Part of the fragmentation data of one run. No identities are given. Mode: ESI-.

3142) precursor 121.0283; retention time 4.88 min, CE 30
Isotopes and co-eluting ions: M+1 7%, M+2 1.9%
#Mass	height %
53.258	4
57.615	4
70.144	5
88.521	4
108.923	4
121.028	100

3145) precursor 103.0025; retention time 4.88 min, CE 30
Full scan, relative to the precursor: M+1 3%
#Mass	height %
59.013	100
103.003	6

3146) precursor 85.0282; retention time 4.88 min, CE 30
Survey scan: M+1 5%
#Mass	height %
55.018	100
57.033	72
73.401	10
83.383	16
85.028	20

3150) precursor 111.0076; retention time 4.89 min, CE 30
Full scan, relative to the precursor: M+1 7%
#Mass	height %
55.018	26
83.013	100
111.008	20

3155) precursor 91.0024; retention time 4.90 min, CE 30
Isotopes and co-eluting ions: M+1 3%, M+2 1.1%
#Mass	height %
56.370	99
68.480	98
79.060	100

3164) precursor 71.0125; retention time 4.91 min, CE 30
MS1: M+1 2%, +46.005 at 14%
#Mass	height %
53.002	10
68.997	5
71.013	100

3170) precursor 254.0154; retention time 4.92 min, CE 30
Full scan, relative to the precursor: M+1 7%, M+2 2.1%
#Mass	height %
61.987	100

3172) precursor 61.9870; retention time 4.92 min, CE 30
#Mass	height %
61.987	100

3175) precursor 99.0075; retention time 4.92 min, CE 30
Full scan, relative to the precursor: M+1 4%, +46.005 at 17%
#Mass	height %
53.002	2
71.013	100
99.008	9

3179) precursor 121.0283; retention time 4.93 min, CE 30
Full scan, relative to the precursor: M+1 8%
#Mass	height %
64.463	3
103.284	2
121.028	100

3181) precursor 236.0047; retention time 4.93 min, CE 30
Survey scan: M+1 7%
#Mass	height %
61.987	100
121.028	4
142.998	10

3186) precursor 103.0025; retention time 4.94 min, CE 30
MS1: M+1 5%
#Mass	height %
59.013	100
60.025	2
89.890	2
103.003	7

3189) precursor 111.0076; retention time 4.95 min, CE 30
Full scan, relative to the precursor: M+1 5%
#Mass	height %
55.018	24
83.013	100
111.008	17

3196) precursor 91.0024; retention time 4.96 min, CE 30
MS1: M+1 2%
#Mass	height %
50.598	100

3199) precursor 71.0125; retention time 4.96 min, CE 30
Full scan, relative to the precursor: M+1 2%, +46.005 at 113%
#Mass	height %
53.002	10
68.997	3
71.013	100

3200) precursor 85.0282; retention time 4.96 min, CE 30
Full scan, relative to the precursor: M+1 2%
#Mass	height %
53.116	17
55.018	100
57.033	41
75.570	17
85.028	31

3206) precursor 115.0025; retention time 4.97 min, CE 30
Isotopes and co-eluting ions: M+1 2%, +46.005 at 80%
#Mass	height %
59.012	9
60.914	7
63.924	7
71.013	100
115.003	9

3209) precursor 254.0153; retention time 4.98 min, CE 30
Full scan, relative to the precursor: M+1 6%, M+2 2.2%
#Mass	height %
61.987	100

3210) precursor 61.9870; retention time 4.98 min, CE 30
#Mass	height %
61.987	100

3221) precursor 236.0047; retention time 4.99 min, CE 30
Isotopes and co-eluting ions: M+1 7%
#Mass	height %
61.987	100
142.998	10
213.267	3

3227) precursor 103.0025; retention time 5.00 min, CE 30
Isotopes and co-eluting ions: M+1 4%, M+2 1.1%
#Mass	height %
59.013	100
103.002	5

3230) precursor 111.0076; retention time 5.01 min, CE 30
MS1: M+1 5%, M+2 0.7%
#Mass	height %
55.018	23
83.013	100
111.007	16

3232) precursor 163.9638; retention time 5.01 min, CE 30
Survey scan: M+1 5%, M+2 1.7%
#Mass	height %
57.974	98
59.970	100
70.009	2
92.963	5
119.974	2
135.848	2
147.046	3
163.964	19

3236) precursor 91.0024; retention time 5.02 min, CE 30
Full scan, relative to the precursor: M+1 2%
#Mass	height %
53.171	100
53.586	86
54.042	82
57.399	93

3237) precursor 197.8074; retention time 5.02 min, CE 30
#Mass	height %
160.841	37
162.838	100
197.807	94

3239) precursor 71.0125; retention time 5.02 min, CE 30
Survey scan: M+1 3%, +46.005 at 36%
#Mass	height %
53.002	11
62.084	1
68.997	4
71.013	100

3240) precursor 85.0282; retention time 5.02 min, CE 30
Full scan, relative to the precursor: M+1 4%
#Mass	height %
55.018	100
57.033	32
59.892	18
85.028	33

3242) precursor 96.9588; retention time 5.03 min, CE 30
#Mass	height %
78.958	1
79.956	6
96.959	100

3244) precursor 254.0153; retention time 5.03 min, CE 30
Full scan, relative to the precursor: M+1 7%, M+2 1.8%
#Mass	height %
61.987	100

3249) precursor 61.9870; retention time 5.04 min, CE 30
#Mass	height %
61.987	100

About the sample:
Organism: Arabidopsis thaliana
MS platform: Thermo Q Exactive HF hybrid Orbitrap
Preparation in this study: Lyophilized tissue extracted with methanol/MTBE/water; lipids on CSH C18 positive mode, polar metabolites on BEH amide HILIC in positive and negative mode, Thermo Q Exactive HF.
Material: plant tissue
Method: HILIC amide, negative mode
Data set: Arabidopsis Nit1 knockout metabolomics
